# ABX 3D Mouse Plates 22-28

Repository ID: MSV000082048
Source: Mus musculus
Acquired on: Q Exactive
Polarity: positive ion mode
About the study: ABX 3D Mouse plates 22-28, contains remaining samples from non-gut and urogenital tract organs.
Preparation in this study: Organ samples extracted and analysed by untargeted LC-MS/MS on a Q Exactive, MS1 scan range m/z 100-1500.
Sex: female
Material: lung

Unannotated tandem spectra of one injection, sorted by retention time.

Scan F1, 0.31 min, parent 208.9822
52.9930; I=5
56.9655; I=5
63.9175; I=6
70.9456; I=5
84.0809; I=7
120.9661; I=33
131.0450; I=8
154.9412; I=8
172.9521; I=24
204.0177; I=6
208.9817; I=100

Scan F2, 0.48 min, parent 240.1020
92.9881; I=1
181.0481; I=2
212.1330; I=1
222.0443; I=1
240.1020; I=100

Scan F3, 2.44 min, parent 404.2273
70.0656; I=8
75.9706; I=5
188.0432; I=12
242.0877; I=7
324.3929; I=6
330.2387; I=7
404.2270; I=100

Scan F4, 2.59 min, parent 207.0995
59.0137; I=6
84.9597; I=9
128.9923; I=7
142.9027; I=7
149.0598; I=14
184.9694; I=28
187.9244; I=7
207.0993; I=100

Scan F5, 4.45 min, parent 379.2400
63.9492; I=72
88.9940; I=79
96.1070; I=87
141.0578; I=100
366.2822; I=97

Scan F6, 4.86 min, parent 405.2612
315.1052; I=23
387.2517; I=100

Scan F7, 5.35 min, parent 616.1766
72.0812; I=1
498.1497; I=15
499.1526; I=3
557.1635; I=54
558.1664; I=12
616.1769; I=100

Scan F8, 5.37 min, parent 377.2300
57.0702; I=4
70.9883; I=2
209.1281; I=3
248.9224; I=2
292.2010; I=3
302.1835; I=3
377.2271; I=100

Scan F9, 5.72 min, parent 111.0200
70.9421; I=19
72.9373; I=3
77.9989; I=15
78.9989; I=4
87.0041; I=63
88.0043; I=100
88.9524; I=7
89.0020; I=25
96.0093; I=6
97.0095; I=32
98.0071; I=6

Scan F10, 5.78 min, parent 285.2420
50.0216; I=5
57.0340; I=9
57.0704; I=44
67.0547; I=6
69.0703; I=6
71.0858; I=26
81.0702; I=12
85.1014; I=9
95.0855; I=34
97.1013; I=5
109.1014; I=11
129.0705; I=10
157.1384; I=6
171.1173; I=7
197.1325; I=6
199.2116; I=6
233.8983; I=8
285.2450; I=100

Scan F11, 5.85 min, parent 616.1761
70.9556; I=3
156.8027; I=3
397.3854; I=5
427.7809; I=4
498.1498; I=15
557.1626; I=46
558.1637; I=8
616.1763; I=100

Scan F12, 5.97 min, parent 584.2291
59.0616; I=3
94.0660; I=5
95.9425; I=4
136.9314; I=6
154.9413; I=19
172.9518; I=7
173.0814; I=10
210.9669; I=8
228.9778; I=5
274.1533; I=4
343.1941; I=27
479.1868; I=100
480.1917; I=18
497.1961; I=10

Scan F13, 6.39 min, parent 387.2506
67.0547; I=7
79.0544; I=6
81.0702; I=9
85.0287; I=12
93.0694; I=8
95.0853; I=9
105.0704; I=8
387.2546; I=100

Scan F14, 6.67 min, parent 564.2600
57.0706; I=5
86.0964; I=10
136.9305; I=11
154.9419; I=26
172.9525; I=8
184.0732; I=100
210.9682; I=14
228.9785; I=11
459.2177; I=9
477.2256; I=45
490.1840; I=7

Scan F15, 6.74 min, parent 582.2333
57.0705; I=6
60.0446; I=3
64.0346; I=3
71.0858; I=8
81.0387; I=3
88.0389; I=4
106.0492; I=3
109.8951; I=3
155.0107; I=12
184.0739; I=16
185.9464; I=12
203.9578; I=3
213.9414; I=4
213.9992; I=3
228.9408; I=5
229.9362; I=37
241.9724; I=23
285.9624; I=100
341.3049; I=5
408.1103; I=3
552.2216; I=4

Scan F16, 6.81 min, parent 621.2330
60.0810; I=2
86.0965; I=12
182.9148; I=4
184.0736; I=100
185.0768; I=3
193.9306; I=3
226.9388; I=5
227.9355; I=41
237.9320; I=4
239.9496; I=3
252.9445; I=3
280.2974; I=4
282.9638; I=3
283.9616; I=51
293.9444; I=4
308.9712; I=22
326.9793; I=19
341.3052; I=5
465.7044; I=3
550.2168; I=5
603.4807; I=3

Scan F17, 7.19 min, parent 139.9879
57.9353; I=18
74.0967; I=3
98.9613; I=10
116.9719; I=100
139.9879; I=5

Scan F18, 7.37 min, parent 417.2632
167.9944; I=7
184.0730; I=22
217.1466; I=5
343.1943; I=84
344.1966; I=10
417.2605; I=100

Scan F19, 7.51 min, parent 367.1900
116.9721; I=34
116.9845; I=23
131.0004; I=21
143.0002; I=12
145.0154; I=17
158.9952; I=31
170.9951; I=18
173.0107; I=45
174.9900; I=51
177.0060; I=26
181.0518; I=13
185.0112; I=17
187.0268; I=11
189.0058; I=53
191.0214; I=10
199.0262; I=10
203.0218; I=13
285.1360; I=27
303.1458; I=100
304.1486; I=11
321.1572; I=49
326.1615; I=12

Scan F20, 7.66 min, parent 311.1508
116.9847; I=7
131.0002; I=34
140.9845; I=12
143.0005; I=20
145.0158; I=10
153.0210; I=8
155.0000; I=4
157.0159; I=16
167.0366; I=12
170.9952; I=25
171.0315; I=7
174.9901; I=59
181.0517; I=15
185.0108; I=49
185.0471; I=4
189.0058; I=100
195.0681; I=12
199.0266; I=24
203.0215; I=40
209.0836; I=8
217.0364; I=8
309.1373; I=11

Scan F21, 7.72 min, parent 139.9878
57.9352; I=18
74.0966; I=4
98.9613; I=11
116.9718; I=100
139.9878; I=5

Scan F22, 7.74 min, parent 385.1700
131.0001; I=15
140.9846; I=32
143.0001; I=19
155.0004; I=16
157.0161; I=15
167.0003; I=17
169.0158; I=16
170.9952; I=39
174.9901; I=54
177.0214; I=16
185.0104; I=27
186.9904; I=16
189.0057; I=94
190.9996; I=21
197.0109; I=21
203.0211; I=19
209.0110; I=21
211.0264; I=28
215.0195; I=20
223.0262; I=21
237.0426; I=14
385.1677; I=100

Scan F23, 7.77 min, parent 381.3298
52.8994; I=2
129.0478; I=17
137.9799; I=2
145.0431; I=18
216.8426; I=2
259.0451; I=2
363.3182; I=3
381.3297; I=100

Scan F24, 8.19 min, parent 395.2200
116.9719; I=33
116.9844; I=23
131.0003; I=16
145.0158; I=23
157.0158; I=13
158.9951; I=42
170.9951; I=24
173.0108; I=59
174.9900; I=63
177.0057; I=28
181.0524; I=14
185.0106; I=22
187.0261; I=19
189.0057; I=69
191.0214; I=13
195.0676; I=14
199.0264; I=16
203.0211; I=20
209.0833; I=15
313.1668; I=62
331.1777; I=100
349.1887; I=37

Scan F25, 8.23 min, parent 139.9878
57.9352; I=17
74.0966; I=4
98.9612; I=10
116.9718; I=100
139.9878; I=5

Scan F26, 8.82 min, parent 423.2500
116.9720; I=39
116.9844; I=29
131.0004; I=25
145.0159; I=24
157.0163; I=18
158.9952; I=50
167.0363; I=21
170.9954; I=25
173.0107; I=77
174.9899; I=99
177.0054; I=54
181.0524; I=24
185.0108; I=23
187.0265; I=34
189.0058; I=100
191.0214; I=22
199.0267; I=22
203.0215; I=42
213.0436; I=15
341.1989; I=73
359.2093; I=93
377.2218; I=38

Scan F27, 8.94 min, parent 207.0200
115.9641; I=100
116.9718; I=4
133.9746; I=21
156.9909; I=5
165.1139; I=3
165.9910; I=8
184.0014; I=11

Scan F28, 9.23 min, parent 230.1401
67.0494; I=5
148.0870; I=12
230.1416; I=100

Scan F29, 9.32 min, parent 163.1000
55.9348; I=2
72.9374; I=20
82.0289; I=3
90.9478; I=4
99.9486; I=2
105.0336; I=8
113.9639; I=82
121.0762; I=3
122.0712; I=9
122.0966; I=2
123.0794; I=3
131.9741; I=18
133.9536; I=3
135.0910; I=2
146.0701; I=2
147.0918; I=2
163.0978; I=100

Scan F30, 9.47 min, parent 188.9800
107.0599; I=35
148.0867; I=100
172.0871; I=49

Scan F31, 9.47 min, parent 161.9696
55.0040; I=67
101.0109; I=60
121.0761; I=100

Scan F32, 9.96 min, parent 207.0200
115.9641; I=100
116.9718; I=3
133.9746; I=22
156.9906; I=6
165.9911; I=10
184.0019; I=12

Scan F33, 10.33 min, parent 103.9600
60.0813; I=20
61.0401; I=8
62.9294; I=100
67.0097; I=4
99.9418; I=4

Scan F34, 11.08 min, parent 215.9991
87.9770; I=100
97.0904; I=4
108.9435; I=4
173.9885; I=35
174.1020; I=4

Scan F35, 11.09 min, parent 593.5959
71.8805; I=4
172.8108; I=5
256.0570; I=5
309.3264; I=19
310.3102; I=100
311.3121; I=8
327.3356; I=11
353.6993; I=5
392.0508; I=6
446.4512; I=6
484.0950; I=6
498.2603; I=5
523.7056; I=6

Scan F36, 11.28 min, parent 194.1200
58.0656; I=18
66.9984; I=4
84.9258; I=4
87.9768; I=9
135.0441; I=65
194.1168; I=100

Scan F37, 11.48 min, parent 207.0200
115.9641; I=100
116.9720; I=6
133.9746; I=24
156.9909; I=5
165.9910; I=10
184.0020; I=12

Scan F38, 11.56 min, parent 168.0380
84.9458; I=4
86.9413; I=14
102.9564; I=3
104.9518; I=6
109.0755; I=3
110.0604; I=2
117.9594; I=100
118.9674; I=31
125.0727; I=2
125.0823; I=15
126.0663; I=4
126.0774; I=4
127.9677; I=5
135.9703; I=18
150.0660; I=3

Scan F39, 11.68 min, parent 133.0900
53.0260; I=3
59.9306; I=4
64.9276; I=53
89.0020; I=100
89.0598; I=74
90.0009; I=25
98.0074; I=43
99.0061; I=5
105.9539; I=7
117.9596; I=18
118.9674; I=6
123.9646; I=51
124.0359; I=3

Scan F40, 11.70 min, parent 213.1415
92.9169; I=4
120.0193; I=4
129.0481; I=9
145.0428; I=35
195.1316; I=8
213.1417; I=100
